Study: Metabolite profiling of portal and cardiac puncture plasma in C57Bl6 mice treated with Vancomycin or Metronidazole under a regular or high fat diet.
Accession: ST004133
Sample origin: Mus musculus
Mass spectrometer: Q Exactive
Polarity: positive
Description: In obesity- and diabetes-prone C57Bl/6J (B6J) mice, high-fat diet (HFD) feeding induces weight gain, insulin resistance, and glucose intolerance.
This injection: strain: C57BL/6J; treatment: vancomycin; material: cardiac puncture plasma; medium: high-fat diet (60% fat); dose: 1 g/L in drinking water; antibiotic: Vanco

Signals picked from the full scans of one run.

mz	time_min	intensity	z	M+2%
259.073	7.43	2.6e5	-	-
299.121	7.43	1.9e5	-	-
277.096	7.44	2.1e5	-	-
160.967	7.44	6.4e5	-	-
568.889	7.44	5.3e5	-	-
185.114	7.44	4.0e5	-	-
157.083	7.44	2.2e5	-	-
188.088	7.45	2.5e5	-	-
226.945	7.45	2.7e6	-	-
630.441	7.45	4.5e5	1	-
104.106	7.46	1.3e6	-	-
173.077	7.47	8.0e5	-	-
608.461	7.47	2.6e5	-	-
321.085	7.47	2.2e5	-	-
343.067	7.47	2.2e5	-	-
299.104	7.47	6.1e5	-	-
164.067	7.48	2.7e5	-	-
286.199	7.48	1.7e5	-	-
104.106	7.48	1.4e6	-	-
118.085	7.48	1.1e6	-	-
216.921	7.48	7.9e5	-	-
352.895	7.48	2.6e5	-	-
118.122	7.49	3.3e5	-	-
145.107	7.49	2.9e6	1	-
217.103	7.49	5.8e5	1	-
72.080	7.49	9.3e5	-	-
242.924	7.49	2.3e5	-	-
128.081	7.49	2.0e5	-	-
222.078	7.50	2.6e5	-	-
104.106	7.51	2.3e6	-	-
433.997	7.52	5.7e5	1	-
366.009	7.52	5.4e5	1	-
501.984	7.52	3.9e5	1	-
569.970	7.52	1.8e5	-	-
142.085	7.52	4.7e5	-	-
379.246	7.52	3.4e5	2	-
423.734	7.52	2.9e5	-	-
369.095	7.53	1.3e6	1	-
437.083	7.53	2.9e5	1	-
505.070	7.53	2.7e5	-	-
